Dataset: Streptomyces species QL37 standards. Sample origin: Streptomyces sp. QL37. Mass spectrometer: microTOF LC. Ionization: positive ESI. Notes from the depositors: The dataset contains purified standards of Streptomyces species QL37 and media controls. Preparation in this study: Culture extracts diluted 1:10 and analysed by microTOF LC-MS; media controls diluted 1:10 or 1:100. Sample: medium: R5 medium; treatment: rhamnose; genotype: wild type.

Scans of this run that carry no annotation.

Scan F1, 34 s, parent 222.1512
97.9885 10
102.0854 11
124.0645 14
139.0743 28
140.0350 34
148.0811 36
158.0498 47
176.0616 58
177.0579 9
194.0710 100

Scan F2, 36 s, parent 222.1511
97.9856 13
124.0633 11
139.0747 33
140.0375 42
148.0791 26
158.0486 67
159.0523 11
176.0609 88
194.0711 100
195.0746 12

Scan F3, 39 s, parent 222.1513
102.0880 8
124.0669 7
139.0745 31
140.0384 30
148.0806 19
158.0500 69
176.0610 63
194.0699 100
195.0697 8
212.0874 11

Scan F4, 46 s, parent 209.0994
91.0492 6
102.0859 6
118.0626 37
128.0450 7
132.0475 6
134.0575 8
144.0435 8
146.0589 100
147.0619 10
162.0492 21

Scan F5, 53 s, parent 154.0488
109.0303 44
110.0317 13
122.0860 15
123.0920 21
125.0655 14
134.0599 23
135.0872 18
136.0895 10
137.0225 100
138.0237 9

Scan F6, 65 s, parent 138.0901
91.0510 100
92.0547 15
93.0726 9
94.0439 5
103.0509 17
112.0313 6
119.0562 4
120.0385 7
121.0657 19
124.0538 6

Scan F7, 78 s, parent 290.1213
91.0524 17
121.0619 73
130.0639 8
136.0664 27
155.0487 100
158.0589 37
164.0529 23
166.0805 11
192.0369 18
210.0455 33

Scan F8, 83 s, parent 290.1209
91.0506 39
114.0947 13
121.0668 43
155.0487 100
158.0581 31
164.0567 13
174.0179 16
192.0343 23
210.0444 29
271.0968 10

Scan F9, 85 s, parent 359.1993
121.0634 100
122.0670 6
136.0779 6
138.0896 9
153.1405 5
180.0992 13
181.1295 4
199.1479 7
227.1411 88
228.1448 4

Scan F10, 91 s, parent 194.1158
89.0352 15
91.0497 32
103.0525 35
107.0479 15
117.0341 27
121.0636 100
122.0713 14
137.0258 15
138.0643 18
149.1023 27

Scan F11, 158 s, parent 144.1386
88.0727 26
91.0469 5
97.0982 9
100.0686 3
102.0890 100
103.0915 12
109.1022 14
125.0925 5
144.1379 64

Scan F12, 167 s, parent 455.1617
263.0834 21
264.0866 4
392.1307 3
393.1234 2
418.1086 5
435.1356 2
436.1197 100
437.1247 25
438.1259 5
455.1606 36

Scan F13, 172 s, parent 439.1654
221.0724 3
233.0717 1
234.0798 7
235.0881 8
249.0678 4
263.0849 100
264.0910 56
265.0938 8
291.1032 1
437.1520 20

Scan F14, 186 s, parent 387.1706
217.0500 15
270.0516 18
285.0756 22
309.0765 23
323.0925 55
324.0948 12
335.2405 25
351.0877 13
353.2489 33
387.1731 100

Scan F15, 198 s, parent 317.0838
246.0916 3
247.1008 14
248.1021 2
258.0926 3
274.0884 12
275.0952 14
276.0958 2
290.1204 100
291.1215 17
292.1211 1

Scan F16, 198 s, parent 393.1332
107.0815 21
133.0988 21
145.0968 24
147.1134 32
207.1372 21
213.1639 23
303.1043 31
337.2547 24
355.2614 100
356.2683 26

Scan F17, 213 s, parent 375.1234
276.0782 7
291.1032 100
292.1070 16
314.0979 6
315.1061 6
326.0941 8
327.0948 5
330.0918 8
340.1170 11
342.0910 16

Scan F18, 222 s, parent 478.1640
279.1004 4
291.1039 100
292.1066 18
303.1039 4
304.1089 5
319.0966 14
320.1023 6
331.0992 5
446.1538 7
447.1578 5

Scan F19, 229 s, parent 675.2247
277.0871 5
279.1033 5
291.1031 100
292.1061 23
293.1163 4
319.0980 11
320.1028 4
321.1103 8
331.0978 5
339.1222 5

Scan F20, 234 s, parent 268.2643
91.0451 8
95.0827 100
96.0849 13
109.1006 11
121.0969 8
133.1148 7
211.0726 11
214.0554 8
218.0555 8
226.2243 9

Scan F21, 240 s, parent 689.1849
277.0876 15
278.0928 28
305.0837 18
320.1061 35
323.0775 20
349.0542 100
350.0566 24
627.1484 27
669.1549 28
670.1645 15

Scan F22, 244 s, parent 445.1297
279.1051 12
291.1014 100
292.1084 24
300.0721 14
303.1037 39
317.0860 30
331.0963 18
343.0979 30
344.1022 13
409.1114 11

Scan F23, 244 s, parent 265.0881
130.1260 6
181.0670 13
185.0745 4
199.0790 5
200.0898 4
222.0523 5
237.0899 7
249.0509 3
251.0692 5
265.0879 100

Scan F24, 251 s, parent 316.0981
245.0918 6
273.0835 37
274.0822 5
275.0809 4
276.0788 9
288.1018 3
291.1043 9
301.0837 11
304.0741 40
316.0981 100

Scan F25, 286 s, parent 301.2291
146.0608 14
160.0778 9
259.0808 21
275.1180 11
286.2209 40
287.0703 41
287.2223 13
288.0731 13
299.2115 10
301.2320 100

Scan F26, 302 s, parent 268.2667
95.0839 31
107.0827 17
121.1001 18
213.0383 43
226.0461 16
229.2191 35
240.0616 17
241.0709 100
251.2443 21
268.2663 20

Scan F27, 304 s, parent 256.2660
97.0944 2
102.0890 4
114.0890 1
116.1064 2
238.2509 3
254.2532 10
256.2650 100

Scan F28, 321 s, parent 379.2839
139.0413 5
291.0963 3
305.0945 3
319.2186 4
339.2213 11
340.2227 3
342.2721 3
357.2292 7
376.2569 5
379.2838 100

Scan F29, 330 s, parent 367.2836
95.0803 20
105.0674 17
107.0815 19
131.0805 11
135.1116 12
144.0818 11
161.1325 14
327.2128 11
365.2807 13
367.2874 100

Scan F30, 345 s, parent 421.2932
95.0786 3
181.1038 3
284.3033 5
285.3005 3
339.2914 20
341.2974 5
385.2406 5
406.1253 4
419.3346 3
421.2921 100

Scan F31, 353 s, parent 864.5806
318.1137 11
319.1020 8
336.1261 9
337.1115 30
338.1124 6
354.1344 16
366.1349 52
367.1385 10
396.1472 6
864.5824 100

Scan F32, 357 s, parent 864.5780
318.1131 10
319.1015 9
336.1242 10
337.1103 26
338.1140 6
354.1346 17
366.1337 42
367.1385 10
396.1458 9
864.5805 100

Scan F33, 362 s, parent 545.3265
257.0950 8
260.0894 4
271.0765 21
272.0823 6
275.1089 28
276.1102 7
285.0929 4
288.0763 4
303.1036 100
304.1065 24

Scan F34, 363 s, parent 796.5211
133.0826 1
232.1283 2
336.2596 1
358.2778 1
358.7743 1
413.2715 1
786.0250 2
794.0403 7
794.5423 8
796.5199 100

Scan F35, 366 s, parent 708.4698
122.0617 1
133.0848 2
254.1397 1
314.2452 1
377.2169 1
475.2946 1
689.3877 1
705.9957 3
706.4907 1
708.4673 100

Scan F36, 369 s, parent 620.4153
128.1062 40
129.1093 4
377.1907 4
433.2466 4
489.3102 3
534.3141 4
540.0063 6
558.0162 3
618.3815 8
620.4141 100

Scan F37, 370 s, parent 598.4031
115.0826 2
291.1000 1
313.2744 1
351.3053 1
355.2937 2
356.2787 2
359.0966 1
467.6560 1
513.3354 2
598.4036 100

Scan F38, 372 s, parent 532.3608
133.0874 5
162.0714 4
236.1762 4
276.1948 5
338.3538 4
377.1888 4
427.8229 4
433.2570 5
530.3547 4
532.3655 100

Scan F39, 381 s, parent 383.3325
95.0833 9
109.1008 24
123.1130 10
151.1545 9
245.1984 8
273.2309 10
331.3427 16
333.3510 10
381.3201 45
383.3296 100

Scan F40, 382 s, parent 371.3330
95.0880 8
97.0965 9
109.0954 9
199.9595 7
245.2027 6
259.2106 6
368.4232 6
369.3200 45
369.4286 7
371.3326 100

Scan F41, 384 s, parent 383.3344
95.0817 15
97.0677 6
111.1140 8
147.0683 8
231.1748 8
259.2151 7
331.3404 9
380.3814 31
381.3282 29
383.3324 100

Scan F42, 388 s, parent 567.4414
281.2781 7
282.2796 21
284.2854 5
300.2751 4
310.3143 22
311.3037 10
327.3337 6
564.4581 8
565.3788 39
567.4359 100

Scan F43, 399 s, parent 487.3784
157.0566 18
234.1768 28
248.1974 18
262.2302 20
443.3312 50
445.3508 54
446.3479 25
447.3682 32
485.3731 40
487.3746 100

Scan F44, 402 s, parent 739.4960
439.2106 6
483.2548 22
484.2632 8
497.2731 23
498.2730 8
511.2884 13
563.4685 9
564.4614 5
605.4735 6
739.4946 100

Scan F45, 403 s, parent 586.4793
247.0831 18
279.0177 47
283.2730 15
367.2791 22
507.3580 17
527.3914 17
570.5029 13
583.4164 32
584.4589 22
586.4736 100

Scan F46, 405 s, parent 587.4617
333.1757 11
406.1494 12
447.3467 12
487.3433 12
527.3936 12
571.4523 9
583.4451 11
584.4279 13
585.4570 100

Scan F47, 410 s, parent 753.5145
453.2867 3
469.2741 2
483.2707 4
497.2744 31
498.2746 9
511.2885 18
512.2897 6
577.4818 7
578.4779 5
753.5150 100

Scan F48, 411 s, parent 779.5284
511.2892 31
512.2927 11
523.2888 26
524.2908 5
525.2992 7
603.4961 8
604.5027 6
775.5140 7
776.4932 10
779.5286 100

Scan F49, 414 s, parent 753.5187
497.2717 30
498.2731 11
511.2872 31
577.4799 11
687.5309 8
750.5001 6
750.7041 9
750.9045 12
751.1031 13
753.5145 100

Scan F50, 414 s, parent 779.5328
606.3902 2
657.4434 2
775.5085 4
775.7715 3
776.0228 2
776.2792 3
776.5133 7
776.7593 3
777.5312 4
779.5314 100

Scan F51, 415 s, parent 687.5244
427.2929 5
445.3061 28
446.3038 12
459.3221 7
669.5234 16
670.5307 13
685.4393 8
685.6998 8
685.9705 7
687.5290 100

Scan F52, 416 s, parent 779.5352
402.2795 3
489.3202 3
504.3466 3
649.4389 4
651.4519 3
665.4434 3
775.7651 3
776.0214 4
776.2820 4
779.5297 100

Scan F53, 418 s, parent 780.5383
453.2963 5
453.8047 5
475.2979 7
504.3293 5
511.3001 7
540.3690 5
562.3635 6
649.4400 7
778.5651 6
780.5317 100

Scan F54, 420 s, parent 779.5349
117.0864 5
169.1006 5
170.1133 4
723.5211 5
733.5771 5
776.0275 14
776.2941 7
776.5292 10
777.2844 5
779.5318 100

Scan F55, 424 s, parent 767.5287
497.2778 26
511.2853 18
512.2922 12
525.3016 15
591.5035 12
764.8551 38
765.1844 44
765.5274 36
765.8506 25
767.5315 100

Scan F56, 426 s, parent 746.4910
383.1402 7
439.2083 29
440.2114 9
495.2653 100
496.2715 31
551.3302 86
552.3348 28
553.3386 8
607.3903 29
608.3913 16

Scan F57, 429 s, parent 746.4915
383.1465 7
439.2030 34
440.2007 6
495.2650 100
496.2706 31
551.3304 83
552.3311 32
607.3951 33
608.3977 15
663.4561 5

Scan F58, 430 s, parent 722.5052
383.1436 4
439.2086 11
495.2656 26
496.2711 8
551.3318 20
552.3347 10
607.3948 13
608.4007 5
685.4357 100
686.4411 25

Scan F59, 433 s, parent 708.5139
383.1266 12
439.2054 25
440.2015 10
495.2638 100
496.2740 38
551.3287 92
552.3276 68
607.3925 50
608.3938 19
663.4647 18

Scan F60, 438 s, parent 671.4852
257.1471 6
377.2554 5
511.3765 100
512.3769 42
513.3716 5
559.3668 6
569.4358 6
668.1840 7
669.4235 22
669.9288 15
